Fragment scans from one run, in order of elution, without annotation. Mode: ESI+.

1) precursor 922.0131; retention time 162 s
#m/z | Relative
279.073 | 13
301.073 | 389
302.035 | 12
302.073 | 43
303.066 | 26
602.031 | 12
615.883 | 12
643.991 | 16
657.985 | 12
677.988 | 20
682.083 | 13
789.967 | 21
790.015 | 20
922.014 | 1000

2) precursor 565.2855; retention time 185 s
#m/z | Relative
189.101 | 50
228.984 | 71
229.028 | 54
338.211 | 60
343.988 | 48
355.109 | 75
393.990 | 52
565.289 | 1000

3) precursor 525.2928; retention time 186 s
#m/z | Relative
329.899 | 1000
337.177 | 898

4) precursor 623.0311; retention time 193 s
#m/z | Relative
125.991 | 39
245.939 | 48
269.936 | 39
287.948 | 43
289.944 | 59
290.929 | 66
291.941 | 48
309.945 | 32
311.947 | 40
329.961 | 48
331.956 | 149
349.961 | 41
351.957 | 95
353.952 | 55
373.969 | 50
393.968 | 235
395.960 | 43
413.977 | 137
415.972 | 140
416.957 | 47
455.986 | 176
457.983 | 88
475.992 | 242
477.986 | 365
478.978 | 61
494.006 | 36
540.005 | 1000
541.009 | 123
558.017 | 310
559.020 | 45
623.033 | 848

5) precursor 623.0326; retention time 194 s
#m/z | Relative
125.992 | 41
204.974 | 36
245.936 | 38
269.935 | 45
287.950 | 43
289.940 | 64
290.930 | 51
291.938 | 43
292.927 | 49
309.951 | 38
311.949 | 48
329.949 | 41
331.952 | 110
333.951 | 45
349.968 | 36
351.958 | 100
353.949 | 55
354.943 | 32
373.966 | 37
391.977 | 36
393.967 | 200
411.979 | 33
413.977 | 190
415.973 | 154
455.989 | 215
457.979 | 59
475.994 | 237
477.989 | 390
478.993 | 52
540.006 | 1000
541.010 | 126
558.018 | 313
559.014 | 34
623.030 | 925

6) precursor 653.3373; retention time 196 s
#m/z | Relative
622.026 | 67
653.330 | 1000

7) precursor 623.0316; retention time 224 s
#m/z | Relative
125.992 | 47
168.003 | 37
269.938 | 50
274.933 | 35
287.949 | 52
289.941 | 66
290.928 | 48
291.938 | 54
292.925 | 40
311.947 | 56
331.952 | 130
349.958 | 37
351.959 | 98
353.958 | 49
373.964 | 48
391.981 | 32
393.968 | 179
395.963 | 39
413.980 | 149
414.971 | 35
415.973 | 143
416.965 | 40
455.988 | 193
457.984 | 61
475.994 | 234
477.988 | 449
478.982 | 50
540.005 | 1000
541.007 | 109
558.017 | 310
558.997 | 39
559.022 | 36
623.032 | 861

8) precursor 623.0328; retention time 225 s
#m/z | Relative
125.993 | 39
245.937 | 40
269.941 | 45
287.950 | 46
289.943 | 72
290.923 | 46
291.939 | 34
311.943 | 35
329.961 | 36
331.954 | 143
333.946 | 56
351.957 | 106
352.948 | 36
353.954 | 56
373.961 | 37
391.980 | 42
393.970 | 244
395.970 | 43
411.981 | 39
413.974 | 157
414.960 | 33
415.970 | 158
416.960 | 37
455.987 | 174
456.991 | 41
457.987 | 72
475.994 | 253
477.988 | 398
478.986 | 73
540.006 | 1000
541.011 | 144
558.019 | 405
559.021 | 37
602.026 | 33
623.032 | 869

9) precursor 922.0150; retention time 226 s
#m/z | Relative
421.175 | 17
565.951 | 31
601.054 | 16
641.026 | 19
677.983 | 18
789.969 | 34
864.046 | 16
922.017 | 1000

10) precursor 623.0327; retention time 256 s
#m/z | Relative
204.977 | 35
269.936 | 47
274.933 | 41
287.942 | 45
289.943 | 74
290.925 | 51
291.939 | 33
292.919 | 33
329.962 | 34
331.953 | 105
333.942 | 46
349.965 | 41
351.958 | 88
352.945 | 40
353.957 | 59
373.966 | 66
391.978 | 44
393.970 | 231
395.966 | 48
411.976 | 41
413.973 | 155
415.970 | 109
416.965 | 39
455.986 | 185
457.984 | 69
475.994 | 204
477.985 | 373
478.969 | 56
540.006 | 1000
541.008 | 127
558.021 | 293
559.024 | 48
602.034 | 36
623.030 | 832

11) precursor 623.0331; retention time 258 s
#m/z | Relative
125.990 | 50
269.938 | 54
287.950 | 66
289.942 | 62
290.928 | 52
291.942 | 63
309.949 | 61
311.949 | 50
329.954 | 40
331.952 | 147
333.947 | 46
351.961 | 115
353.955 | 46
373.963 | 58
391.977 | 33
393.969 | 279
395.966 | 59
411.983 | 35
413.977 | 174
415.970 | 130
416.959 | 45
455.990 | 218
457.987 | 60
475.995 | 255
477.989 | 407
478.991 | 94
539.858 | 34
540.005 | 1000
541.016 | 147
558.017 | 361
559.025 | 39
602.028 | 40
623.030 | 918

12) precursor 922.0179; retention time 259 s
#m/z | Relative
554.237 | 16
555.250 | 15
560.253 | 22
561.278 | 15
592.207 | 16
670.156 | 18
922.015 | 1000

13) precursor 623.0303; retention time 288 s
#m/z | Relative
125.993 | 47
248.981 | 39
274.933 | 42
287.942 | 41
289.943 | 76
290.932 | 45
291.941 | 38
329.960 | 39
331.955 | 117
333.949 | 58
351.963 | 99
352.950 | 37
353.953 | 47
373.960 | 47
391.971 | 35
393.972 | 299
395.971 | 49
413.979 | 146
415.971 | 138
455.987 | 176
457.979 | 68
475.995 | 235
477.988 | 393
478.988 | 54
540.005 | 1000
541.009 | 120
558.015 | 303
559.016 | 40
560.024 | 33
602.026 | 40
623.032 | 922

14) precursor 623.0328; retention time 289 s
#m/z | Relative
204.973 | 52
265.938 | 38
269.939 | 58
287.951 | 60
289.946 | 51
290.929 | 35
329.959 | 53
331.953 | 133
333.952 | 44
351.960 | 115
352.946 | 38
353.952 | 67
354.943 | 35
373.963 | 45
391.977 | 41
393.969 | 223
395.970 | 47
413.977 | 133
414.961 | 40
415.970 | 159
455.988 | 227
456.990 | 34
457.976 | 65
475.996 | 245
477.990 | 383
478.996 | 45
540.007 | 1000
541.009 | 132
558.019 | 289
559.019 | 49
623.033 | 992

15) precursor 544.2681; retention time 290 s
#m/z | Relative
126.092 | 29
169.108 | 32
185.128 | 32
215.132 | 34
219.120 | 30
293.187 | 35
297.117 | 35
321.261 | 58
373.177 | 30
405.242 | 35
526.253 | 37
541.330 | 31
542.231 | 44
544.267 | 1000

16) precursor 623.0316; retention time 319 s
#m/z | Relative
204.973 | 49
267.948 | 33
269.931 | 52
287.951 | 57
288.927 | 33
289.942 | 105
290.933 | 53
291.937 | 37
311.945 | 34
329.957 | 51
331.953 | 142
333.949 | 36
336.949 | 33
349.969 | 39
351.961 | 130
352.938 | 38
353.955 | 80
354.942 | 37
373.959 | 41
391.974 | 38
393.966 | 261
395.961 | 53
413.978 | 194
415.969 | 123
416.978 | 38
455.987 | 241
457.987 | 83
475.992 | 215
477.989 | 497
478.988 | 42
539.891 | 50
540.007 | 1000
541.005 | 140
558.018 | 319
559.018 | 54
623.032 | 921

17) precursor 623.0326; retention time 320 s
#m/z | Relative
125.991 | 49
204.969 | 35
269.934 | 47
287.950 | 56
289.941 | 78
290.925 | 58
309.950 | 42
311.945 | 47
329.956 | 38
331.954 | 118
333.936 | 52
349.965 | 45
351.962 | 120
352.943 | 51
353.957 | 55
371.974 | 41
373.971 | 39
391.971 | 40
393.969 | 273
395.963 | 54
411.980 | 38
413.978 | 188
414.966 | 53
415.973 | 176
416.955 | 43
455.989 | 218
457.988 | 81
475.993 | 255
477.990 | 349
478.987 | 52
540.006 | 1000
541.010 | 137
558.016 | 311
559.023 | 51
602.014 | 35
623.035 | 940

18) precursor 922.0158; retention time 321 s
#m/z | Relative
282.275 | 40
421.235 | 56
435.243 | 53
493.210 | 44
528.279 | 100
529.204 | 34
530.284 | 35
626.239 | 32
637.879 | 34
687.732 | 31
887.419 | 31
897.713 | 39
922.015 | 1000

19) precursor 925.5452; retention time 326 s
#m/z | Relative
437.191 | 1000
438.198 | 278
439.197 | 65
921.991 | 127
922.997 | 45

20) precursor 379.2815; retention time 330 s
#m/z | Relative
113.031 | 33
125.073 | 75
126.055 | 39
149.073 | 58
151.050 | 1000
152.054 | 71
167.083 | 664
168.084 | 55
285.951 | 34
319.228 | 39
337.210 | 36
360.297 | 33
361.280 | 83
379.286 | 751

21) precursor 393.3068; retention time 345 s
#m/z | Relative
100.026 | 31
125.071 | 108
149.066 | 74
151.051 | 1000
152.056 | 85
167.082 | 646
168.091 | 77
333.166 | 39
375.304 | 74
393.310 | 799

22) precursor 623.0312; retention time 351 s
#m/z | Relative
204.976 | 54
245.934 | 38
247.939 | 44
269.939 | 55
274.930 | 58
285.961 | 38
287.946 | 58
289.941 | 81
291.940 | 63
310.994 | 39
311.948 | 45
329.953 | 41
331.952 | 170
333.953 | 42
351.960 | 96
353.955 | 77
354.934 | 38
373.962 | 75
393.970 | 254
395.966 | 69
411.981 | 48
413.980 | 158
414.963 | 47
415.969 | 146
416.961 | 41
455.985 | 182
457.984 | 66
475.994 | 309
476.995 | 46
477.988 | 397
478.984 | 69
539.896 | 60
540.007 | 1000
541.009 | 128
558.016 | 369
623.032 | 881

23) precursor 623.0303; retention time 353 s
#m/z | Relative
125.992 | 38
245.940 | 40
248.978 | 31
269.934 | 46
274.933 | 42
287.946 | 54
288.934 | 31
289.942 | 85
290.927 | 52
291.934 | 39
329.952 | 39
331.954 | 142
333.944 | 47
351.957 | 124
352.941 | 43
353.935 | 31
373.971 | 49
393.971 | 248
395.966 | 85
411.983 | 34
413.975 | 144
414.963 | 36
415.973 | 151
455.989 | 186
457.984 | 111
475.924 | 35
475.993 | 187
477.004 | 35
477.987 | 340
478.987 | 61
494.013 | 32
540.006 | 1000
541.016 | 85
558.017 | 343
559.037 | 47
623.032 | 691

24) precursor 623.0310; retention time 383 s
#m/z | Relative
125.991 | 55
204.975 | 36
245.933 | 62
248.980 | 42
274.935 | 42
289.940 | 86
290.924 | 63
291.917 | 37
329.955 | 39
331.952 | 149
333.947 | 48
351.953 | 88
352.951 | 36
353.954 | 57
373.966 | 52
391.973 | 40
393.965 | 169
395.968 | 54
411.976 | 34
413.974 | 169
414.971 | 36
415.972 | 131
416.963 | 33
433.979 | 37
455.985 | 215
457.981 | 62
475.994 | 195
476.995 | 36
477.990 | 392
478.975 | 35
494.003 | 34
540.005 | 1000
541.007 | 116
558.018 | 359
559.031 | 36
623.030 | 874

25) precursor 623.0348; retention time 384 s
#m/z | Relative
125.994 | 41
245.938 | 52
248.977 | 47
269.932 | 40
274.933 | 50
287.948 | 59
289.940 | 76
290.931 | 43
291.938 | 41
329.969 | 41
331.954 | 145
349.962 | 57
351.958 | 54
352.939 | 39
353.957 | 41
354.932 | 43
373.967 | 58
391.980 | 49
393.969 | 294
395.952 | 42
413.974 | 168
415.975 | 139
416.952 | 56
455.984 | 236
457.986 | 69
475.993 | 207
477.923 | 63
477.992 | 484
478.988 | 46
494.001 | 59
539.892 | 58
540.006 | 1000
541.015 | 143
558.017 | 303
559.009 | 58
623.032 | 889

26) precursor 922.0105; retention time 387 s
#m/z | Relative
170.096 | 44
204.077 | 58
264.254 | 45
301.130 | 147
323.983 | 53
353.167 | 53
421.228 | 50
431.119 | 45
453.774 | 45
479.229 | 50
487.290 | 46
545.143 | 60
644.353 | 57
922.014 | 1000

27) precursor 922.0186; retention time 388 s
#m/z | Relative
301.138 | 249
341.188 | 51
383.166 | 48
922.012 | 1000

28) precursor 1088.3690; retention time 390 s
#m/z | Relative
467.344 | 417
468.345 | 123
469.357 | 43
485.341 | 35
644.010 | 1000
645.020 | 162

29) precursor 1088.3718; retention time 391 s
#m/z | Relative
467.258 | 36
467.347 | 519
468.351 | 177
469.339 | 46
644.012 | 1000
644.950 | 32
645.011 | 190

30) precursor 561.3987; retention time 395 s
#m/z | Relative
98.086 | 24
197.122 | 23
247.056 | 23
336.219 | 26
437.189 | 27
449.250 | 23
561.397 | 1000

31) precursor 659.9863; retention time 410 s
#m/z | Relative
133.077 | 891
175.031 | 683
177.117 | 723
204.087 | 1000
221.133 | 970
239.146 | 861
290.005 | 713
317.195 | 762
348.998 | 911
375.207 | 743
459.266 | 960
657.497 | 664

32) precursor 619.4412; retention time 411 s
#m/z | Relative
125.990 | 21
147.047 | 18
267.943 | 22
269.934 | 25
274.935 | 31
287.958 | 20
289.918 | 25
289.949 | 28
290.009 | 19
290.928 | 30
291.937 | 28
292.918 | 23
309.950 | 17
311.940 | 25
329.954 | 20
331.953 | 64
333.948 | 24
336.958 | 18
351.957 | 54
352.947 | 24
353.951 | 47
373.976 | 26
391.978 | 21
393.970 | 72
395.961 | 19
413.974 | 84
415.971 | 73
455.987 | 91
457.984 | 27
475.992 | 107
477.985 | 171
495.993 | 20
540.004 | 500
541.000 | 51
558.016 | 164
619.437 | 1000

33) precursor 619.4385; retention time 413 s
#m/z | Relative
125.991 | 48
147.044 | 39
203.181 | 35
204.968 | 52
248.975 | 45
269.930 | 48
287.948 | 61
289.940 | 86
290.931 | 51
291.941 | 41
311.949 | 38
329.953 | 56
331.960 | 140
333.944 | 46
351.956 | 69
352.946 | 34
353.948 | 85
373.963 | 67
391.965 | 46
393.972 | 198
413.974 | 169
415.972 | 130
455.988 | 164
457.978 | 77
475.994 | 234
476.997 | 35
477.989 | 427
478.969 | 36
493.994 | 35
496.000 | 40
539.881 | 46
540.006 | 997
541.004 | 58
558.012 | 393
602.026 | 34
619.435 | 1000

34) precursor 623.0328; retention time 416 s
#m/z | Relative
168.002 | 40
247.932 | 36
267.940 | 52
269.939 | 48
274.929 | 87
287.940 | 37
289.942 | 112
290.926 | 44
291.932 | 70
311.942 | 53
329.951 | 63
331.953 | 173
333.941 | 60
334.941 | 52
351.960 | 74
353.951 | 80
371.961 | 43
373.963 | 72
393.972 | 339
395.958 | 65
413.973 | 152
415.969 | 101
416.960 | 59
455.987 | 228
457.984 | 57
475.996 | 273
476.983 | 43
477.987 | 418
478.953 | 50
494.007 | 36
540.006 | 1000
541.004 | 146
558.014 | 289
559.025 | 42
620.418 | 52
623.034 | 944

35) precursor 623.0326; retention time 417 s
#m/z | Relative
125.994 | 43
204.182 | 41
247.932 | 50
267.943 | 41
274.930 | 38
287.948 | 68
289.941 | 91
290.009 | 60
290.935 | 37
291.941 | 71
311.941 | 57
329.957 | 40
331.957 | 136
333.944 | 36
351.957 | 83
353.948 | 72
393.899 | 37
393.972 | 235
395.961 | 39
411.980 | 40
413.972 | 144
414.964 | 53
415.967 | 160
416.953 | 46
455.989 | 233
457.987 | 84
475.993 | 227
477.989 | 436
478.994 | 40
539.864 | 41
540.006 | 1000
541.015 | 94
558.021 | 320
559.022 | 63
602.016 | 37
623.030 | 999

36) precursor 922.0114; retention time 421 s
#m/z | Relative
136.110 | 55
223.126 | 56
301.140 | 111
315.002 | 48
337.273 | 68
402.155 | 49
466.288 | 64
467.345 | 74
468.324 | 57
471.232 | 52
477.326 | 139
478.315 | 51
660.440 | 50
922.021 | 1000

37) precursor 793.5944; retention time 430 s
#m/z | Relative
184.075 | 40
353.265 | 1000
354.269 | 193
355.270 | 34
463.314 | 319
464.320 | 63
465.337 | 34
481.328 | 94
482.331 | 39

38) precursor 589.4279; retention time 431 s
#m/z | Relative
220.963 | 16
319.261 | 16
353.246 | 19
381.190 | 16
424.239 | 16
438.157 | 16
501.311 | 18
509.232 | 26
509.287 | 104
510.249 | 25
531.267 | 57
558.033 | 17
589.427 | 1000

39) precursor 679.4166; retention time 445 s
#m/z | Relative
105.064 | 39
135.006 | 50
162.991 | 35
184.077 | 42
185.060 | 33
214.037 | 33
284.309 | 32
323.127 | 32
325.214 | 48
429.230 | 51
622.060 | 40
677.431 | 40
679.413 | 1000

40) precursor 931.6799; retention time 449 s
#m/z | Relative
451.349 | 42
477.334 | 1000
478.335 | 355
479.341 | 52
495.342 | 194
496.346 | 37
518.318 | 32
518.368 | 55
519.367 | 35

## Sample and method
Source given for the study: animalia
MS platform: maXis
Preparation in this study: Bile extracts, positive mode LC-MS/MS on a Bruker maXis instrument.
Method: positive mode LC-MS/MS, maXis
Material: bile
Project: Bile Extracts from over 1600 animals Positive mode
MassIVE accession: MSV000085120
